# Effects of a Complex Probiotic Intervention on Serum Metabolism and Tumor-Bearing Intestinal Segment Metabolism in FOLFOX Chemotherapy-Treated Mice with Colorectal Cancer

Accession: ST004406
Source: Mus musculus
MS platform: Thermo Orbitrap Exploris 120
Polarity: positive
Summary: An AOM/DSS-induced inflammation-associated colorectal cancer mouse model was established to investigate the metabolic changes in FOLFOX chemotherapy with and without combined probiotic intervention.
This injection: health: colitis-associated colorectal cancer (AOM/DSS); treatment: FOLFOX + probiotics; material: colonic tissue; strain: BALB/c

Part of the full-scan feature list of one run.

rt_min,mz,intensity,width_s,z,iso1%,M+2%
3.56,486.116,6.7e5,3,-,-,-
3.56,152.032,5.0e5,3,-,-,-
3.56,80.049,4.2e5,3,-,-,-
3.56,105.068,3.9e5,3,-,-,-
3.57,218.150,2.1e6,5,1,9,-
3.57,318.065,2.0e6,5,-,-,-
3.57,345.076,1.8e6,5,1,11,-
3.57,150.014,1.4e6,7,-,-,-
3.57,513.127,9.4e5,3,-,-,-
3.57,277.038,6.9e5,5,-,-,-
3.57,340.046,5.4e5,6,-,-,-
3.57,215.139,4.4e5,6,-,-,-
3.57,109.102,4.1e5,3,-,-,-
3.57,148.096,4.0e5,10,-,-,-
3.57,88.039,4.0e5,4,-,-,-
3.57,445.089,2.8e5,4,-,-,-
3.58,255.097,1.4e6,4,-,-,-
3.58,304.049,8.0e5,5,-,-,-
3.58,214.107,6.7e5,3,-,-,-
3.58,280.092,6.6e5,3,-,-,-
3.58,87.055,6.2e5,3,-,-,-
3.58,128.071,5.7e5,9,-,-,-
3.58,261.119,4.7e5,3,-,-,-
3.58,331.060,4.5e5,5,-,-,-
3.58,287.146,3.6e5,3,-,-,-
3.58,472.100,3.4e5,5,-,-,-
3.58,269.085,3.4e5,3,-,-,-
3.58,499.111,3.4e5,3,-,-,-
3.58,232.017,3.1e5,6,-,-,-
3.58,123.055,3.0e5,5,-,-,-
3.58,240.132,3.0e5,8,-,-,-
3.58,500.319,2.9e5,5,-,-,-
3.58,253.129,2.8e5,3,-,-,-
3.58,209.128,2.7e5,3,-,-,-
3.58,189.123,2.7e5,4,-,-,-
3.58,299.020,2.5e5,4,-,-,-
3.59,288.228,3.0e6,3,1,13,-
3.59,83.060,2.6e6,13,-,-,-
3.59,244.075,2.6e6,3,-,-,-
3.59,283.083,2.4e6,3,1,8,-
3.59,258.110,2.0e6,3,-,-,-
3.59,261.101,1.8e6,3,-,-,-
3.59,745.420,1.6e6,3,1,39,-
3.59,304.198,1.6e6,3,-,-,-
3.59,247.129,1.1e6,3,-,-,-
3.59,299.057,9.7e5,3,-,-,-
3.59,203.114,8.3e5,4,-,-,-
3.59,262.128,6.9e5,3,-,-,-
3.59,220.106,5.3e5,3,-,-,-
3.59,260.197,4.5e5,6,-,-,-
3.59,113.084,3.7e5,3,-,-,-
3.59,131.081,3.4e5,3,-,-,-
3.59,430.278,2.6e5,6,-,-,-
3.59,192.998,2.6e5,9,-,-,-
3.60,231.170,1.3e6,3,-,-,-
3.60,422.106,1.3e6,7,1,21,-
3.60,174.113,4.1e5,3,-,-,-
3.60,238.999,3.0e5,5,-,-,-
3.61,360.202,1.6e6,5,1,23,-
3.61,212.064,1.0e6,3,-,-,-
3.61,234.046,8.0e5,3,-,-,-
3.61,190.082,6.0e5,3,-,-,-
3.63,147.114,2.2e6,3,-,-,-
3.63,246.181,8.2e5,5,-,-,-
3.63,301.151,6.0e5,3,-,-,-
3.63,371.113,4.4e5,3,-,-,-
3.63,389.215,3.6e5,4,-,-,-
3.63,218.113,3.1e5,3,-,-,-
3.64,277.150,2.9e6,5,1,11,-
3.64,260.027,1.1e6,3,-,-,-
3.64,238.045,9.7e5,3,-,-,-
3.64,259.140,9.7e5,5,-,-,-
3.64,216.063,5.9e5,3,-,-,-
3.64,233.113,4.6e5,3,-,-,-
3.64,172.133,3.9e5,4,-,-,-
3.64,345.224,2.8e5,4,-,-,-
3.65,578.305,2.9e6,4,1,25,-
3.65,171.088,2.4e6,4,-,-,-
3.65,304.175,2.0e6,3,-,-,-
3.65,442.277,1.6e6,4,1,22,-
3.65,385.129,1.3e6,3,-,-,-
3.65,362.217,9.3e5,3,-,-,-
3.65,345.188,7.5e5,3,-,-,-
3.65,202.166,7.4e5,7,-,-,-
3.65,203.139,5.6e5,3,-,-,-
3.65,373.219,3.8e5,10,-,-,-
3.65,236.113,2.6e5,3,-,-,-
3.66,95.060,2.8e6,4,-,-,-
3.66,132.102,2.2e6,25,-,-,-
3.66,107.967,7.2e5,9,-,-,-
3.66,434.189,5.1e5,5,-,-,-
3.66,281.106,2.4e5,16,-,-,-
3.67,245.150,2.2e6,3,-,-,-
3.67,260.160,9.7e5,3,-,-,-
3.67,184.133,4.6e5,5,-,-,-
3.67,300.202,3.8e5,5,-,-,-
3.67,132.113,3.4e5,3,-,-,-
3.67,82.065,2.7e5,6,-,-,-
3.68,329.218,2.5e6,7,1,16,-
3.68,448.143,2.1e6,3,-,-,-
3.68,119.083,7.2e5,3,-,-,-
3.68,83.049,5.1e5,3,-,-,-
3.68,477.213,4.9e5,2,-,-,-
3.68,663.236,2.8e5,3,-,-,-
3.68,287.135,2.7e5,6,-,-,-
3.68,214.112,2.6e5,5,-,-,-
3.68,178.058,2.6e5,20,-,-,-
3.69,161.130,2.6e6,3,-,-,-
3.69,362.095,1.7e6,3,-,-,-
3.69,434.128,1.6e6,3,-,-,-
3.69,365.069,1.4e6,3,-,-,-
3.69,407.117,6.9e5,3,-,-,-
3.69,682.388,4.6e5,4,-,-,-
3.69,446.159,4.4e5,3,-,-,-
3.69,545.285,2.4e5,5,-,-,-
3.70,184.073,3.1e6,5,-,-,-
3.70,284.106,2.5e6,3,-,-,-
3.70,361.087,2.5e6,3,-,-,-
3.70,336.088,1.9e6,4,-,-,-
3.70,505.169,1.7e6,3,-,-,-
3.70,404.131,1.4e6,3,-,-,-
3.70,448.234,1.3e6,4,1,23,-
3.70,255.065,1.3e6,3,-,-,-
3.70,432.222,1.1e6,4,-,-,-
3.70,125.001,1.0e6,3,-,-,-
3.70,523.178,8.5e5,3,-,-,-
3.70,283.111,7.8e5,3,-,-,-
3.70,414.186,5.4e5,3,-,-,-
3.70,71.073,4.4e5,3,-,-,-
3.70,124.998,3.1e5,4,-,-,-
3.70,98.986,2.9e5,3,-,-,-
3.70,98.983,2.6e5,3,-,-,-
3.71,264.040,1.7e6,3,-,-,-
3.71,347.109,1.3e6,3,-,-,-
3.71,386.120,9.6e5,3,-,-,-
3.71,384.065,8.3e5,3,-,-,-
3.71,326.108,6.9e5,3,-,-,-
3.71,220.066,6.6e5,2,-,-,-
3.71,557.341,6.5e5,3,-,-,-
3.71,266.076,5.0e5,4,-,-,-
3.71,592.319,4.2e5,5,-,-,-
3.71,282.050,4.1e5,3,-,-,-
3.71,246.145,2.7e5,7,-,-,-
3.73,302.146,1.7e6,3,-,-,-
3.73,225.207,1.2e6,31,-,-,-
3.73,348.090,9.7e5,3,-,-,-
3.73,220.019,8.9e5,3,-,-,-
3.73,126.102,7.8e5,19,-,-,-
3.73,345.213,6.8e5,9,-,-,-
3.73,357.225,6.7e5,10,-,-,-
3.73,275.134,6.2e5,3,-,-,-
3.73,118.082,5.0e5,2,-,-,-
3.73,360.224,4.8e5,8,-,-,-
3.73,400.194,3.8e5,3,-,-,-
3.74,159.076,2.5e6,5,-,-,-
3.74,214.059,1.8e6,4,-,-,-
3.74,332.170,1.1e6,2,-,-,-
3.74,385.066,6.0e5,4,-,-,-
3.74,587.351,5.7e5,3,-,-,-
3.74,416.225,4.8e5,3,-,-,-
3.74,88.039,4.7e5,3,-,-,-
3.74,347.229,3.7e5,3,-,-,-
3.74,361.220,3.6e5,7,-,-,-
3.74,175.109,3.5e5,4,-,-,-
3.74,243.655,3.3e5,5,-,-,-
3.74,403.230,3.3e5,3,-,-,-
3.74,517.775,3.2e5,4,2,53,-
3.74,364.064,2.9e5,6,-,-,-
3.74,429.245,2.8e5,3,-,-,-
3.74,231.098,2.7e5,3,-,-,-
3.74,115.086,2.6e5,11,-,-,-
3.75,107.065,2.6e6,3,-,-,-
3.75,318.166,2.5e6,3,2,31,-
3.75,375.198,1.8e6,3,1,15,-
3.75,213.098,1.4e6,12,-,-,-
3.75,429.062,1.3e6,3,-,-,-
3.75,635.326,1.3e6,3,1,34,-
3.75,284.135,1.2e6,7,1,12,-
3.75,195.003,1.2e6,3,-,-,-
3.75,254.019,1.1e6,3,-,-,-
3.75,475.083,1.0e6,3,-,-,-
3.75,270.119,9.1e5,7,-,-,-
3.75,149.058,8.9e5,3,-,-,-
3.75,198.052,8.5e5,3,-,-,-
3.75,153.077,8.0e5,3,-,-,-
3.75,276.001,7.3e5,3,-,-,-
3.75,169.058,7.0e5,3,-,-,-
3.75,435.076,6.9e5,3,-,-,-
3.75,408.213,5.3e5,3,-,-,-
3.75,417.246,5.0e5,3,-,-,-
3.75,185.032,5.0e5,4,-,-,-
3.75,357.249,4.8e5,4,-,-,-
3.75,323.097,4.4e5,3,-,-,-
3.75,232.165,4.3e5,4,-,-,-
3.75,388.255,4.3e5,4,-,-,-
3.75,432.257,4.0e5,5,-,-,-
3.75,460.234,4.0e5,4,-,-,-
3.75,451.045,4.0e5,3,-,-,-
3.75,334.663,3.9e5,3,-,-,-
3.75,345.078,3.5e5,3,-,-,-
